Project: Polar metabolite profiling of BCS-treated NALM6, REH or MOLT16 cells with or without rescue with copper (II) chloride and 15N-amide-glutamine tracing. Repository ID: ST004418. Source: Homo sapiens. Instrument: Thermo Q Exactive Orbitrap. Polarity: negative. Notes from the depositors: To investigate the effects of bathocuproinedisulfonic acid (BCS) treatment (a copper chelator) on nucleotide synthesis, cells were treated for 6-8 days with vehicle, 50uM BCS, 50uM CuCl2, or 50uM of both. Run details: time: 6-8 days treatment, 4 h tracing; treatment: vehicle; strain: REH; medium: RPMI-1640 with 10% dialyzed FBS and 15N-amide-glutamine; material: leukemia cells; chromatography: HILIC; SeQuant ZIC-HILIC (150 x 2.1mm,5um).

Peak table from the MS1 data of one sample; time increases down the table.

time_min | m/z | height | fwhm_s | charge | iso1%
8.17 | 275.014 | 6.3e5 | 3 | 1 | 14
8.17 | 274.001 | 6.0e5 | 3 | - | -
8.17 | 255.234 | 5.4e5 | 3 | - | -
8.17 | 228.014 | 5.0e5 | 3 | - | -
8.17 | 110.993 | 5.0e5 | 6 | - | -
8.17 | 260.994 | 4.8e5 | 3 | 1 | 8
8.17 | 362.994 | 4.7e5 | 3 | 1 | 19
8.17 | 275.980 | 4.7e5 | 3 | - | -
8.17 | 122.993 | 4.2e5 | 4 | - | -
8.17 | 273.977 | 4.2e5 | 6 | - | -
8.17 | 172.959 | 3.1e5 | 12 | - | -
8.17 | 231.032 | 2.9e5 | 3 | - | -
8.17 | 242.177 | 2.8e5 | 3 | - | -
8.17 | 379.068 | 2.7e5 | 3 | - | -
8.17 | 331.049 | 2.6e5 | 3 | - | -
8.17 | 350.976 | 2.5e5 | 3 | - | -
8.17 | 261.981 | 2.5e5 | 4 | - | -
8.17 | 121.001 | 2.2e5 | 10 | - | -
8.17 | 123.017 | 2.0e5 | 9 | - | -
8.17 | 164.990 | 1.8e5 | 10 | - | -
8.17 | 188.026 | 1.7e5 | 15 | - | -
8.17 | 151.983 | 1.6e5 | 4 | - | -
8.17 | 269.040 | 1.6e5 | 4 | - | -
8.19 | 101.025 | 8.4e5 | 4 | - | -
8.19 | 109.042 | 2.7e5 | 18 | - | -
8.19 | 219.052 | 1.6e5 | 18 | - | -
8.22 | 105.020 | 2.4e6 | 4 | - | -
8.22 | 104.008 | 2.2e6 | 7 | - | -
8.22 | 99.009 | 1.5e6 | 7 | - | -
8.22 | 75.009 | 1.3e6 | 6 | - | -
8.22 | 111.010 | 1.2e6 | 9 | - | -
8.22 | 209.031 | 1.0e6 | 6 | - | -
8.22 | 365.084 | 8.9e5 | 3 | 1 | 18
8.22 | 329.073 | 8.5e5 | 2 | - | -
8.22 | 299.062 | 7.1e5 | 3 | - | -
8.22 | 161.011 | 7.0e5 | 7 | - | -
8.22 | 341.975 | 5.7e5 | 6 | - | -
8.22 | 218.031 | 5.6e5 | 9 | - | -
8.22 | 76.970 | 5.4e5 | 6 | - | -
8.22 | 128.001 | 5.3e5 | 7 | - | -
8.22 | 119.036 | 4.8e5 | 10 | - | -
8.22 | 112.990 | 4.5e5 | 6 | - | -
8.22 | 106.997 | 4.1e5 | 6 | - | -
8.22 | 83.014 | 4.0e5 | 6 | - | -
8.22 | 103.007 | 3.5e5 | 6 | - | -
8.22 | 189.005 | 3.5e5 | 6 | - | -
8.22 | 118.016 | 3.4e5 | 9 | - | -
8.22 | 95.980 | 3.3e5 | 6 | - | -
8.22 | 74.025 | 3.2e5 | 6 | - | -
8.22 | 96.978 | 3.2e5 | 4 | - | -
8.22 | 110.026 | 3.0e5 | 10 | - | -
8.22 | 86.025 | 2.8e5 | 6 | - | -
8.22 | 233.031 | 2.8e5 | 3 | - | -
8.22 | 178.993 | 2.7e5 | 9 | - | -
8.22 | 160.027 | 2.7e5 | 4 | - | -
8.22 | 102.020 | 2.6e5 | 6 | - | -
8.22 | 102.976 | 2.4e5 | 4 | - | -
8.22 | 176.057 | 2.3e5 | 9 | - | -
8.22 | 172.027 | 2.2e5 | 15 | - | -
8.22 | 370.063 | 2.1e5 | 3 | - | -
8.22 | 238.979 | 2.0e5 | 4 | - | -
8.22 | 153.032 | 2.0e5 | 18 | - | -
8.22 | 96.960 | 2.0e5 | 6 | - | -
8.22 | 357.068 | 1.9e5 | 2 | - | -
8.22 | 353.037 | 1.6e5 | 3 | - | -
8.22 | 106.042 | 1.5e5 | 6 | - | -
8.22 | 84.009 | 1.5e5 | 6 | - | -
8.24 | 339.074 | 2.4e6 | 5 | 1 | 12
8.24 | 291.054 | 1.9e6 | 5 | - | -
8.24 | 353.054 | 9.6e5 | 5 | - | -
8.24 | 365.054 | 8.7e5 | 5 | - | -
8.24 | 367.069 | 7.5e5 | 6 | - | -
8.24 | 446.991 | 7.1e5 | 3 | - | -
8.24 | 515.035 | 5.9e5 | 5 | - | -
8.24 | 262.063 | 5.8e5 | 2 | - | -
8.24 | 487.041 | 5.6e5 | 5 | - | -
8.24 | 293.069 | 5.5e5 | 7 | - | -
8.24 | 338.078 | 5.4e5 | 5 | - | -
8.24 | 249.043 | 5.4e5 | 5 | - | -
8.24 | 305.033 | 5.3e5 | 9 | - | -
8.24 | 371.029 | 4.7e5 | 5 | - | -
8.24 | 290.057 | 4.6e5 | 6 | - | -
8.24 | 349.014 | 4.1e5 | 5 | - | -
8.24 | 311.068 | 3.4e5 | 5 | - | -
8.24 | 345.076 | 3.0e5 | 3 | - | -
8.24 | 247.064 | 3.0e5 | 7 | - | -
8.24 | 351.012 | 3.0e5 | 6 | - | -
8.24 | 305.025 | 2.9e5 | 6 | - | -
8.24 | 325.059 | 2.7e5 | 5 | - | -
8.24 | 377.035 | 2.4e5 | 3 | - | -
8.24 | 350.054 | 2.3e5 | 5 | - | -
8.24 | 383.065 | 2.2e5 | 7 | - | -
8.24 | 342.022 | 2.0e5 | 12 | - | -
8.24 | 364.058 | 1.7e5 | 6 | - | -
8.24 | 246.062 | 1.7e5 | 9 | - | -
8.24 | 278.041 | 1.6e5 | 6 | - | -
8.24 | 80.965 | 1.7e6 | 7 | - | -
8.24 | 83.025 | 3.5e5 | 6 | - | -
8.24 | 99.020 | 2.9e5 | 6 | - | -
8.24 | 98.025 | 2.9e5 | 6 | - | -
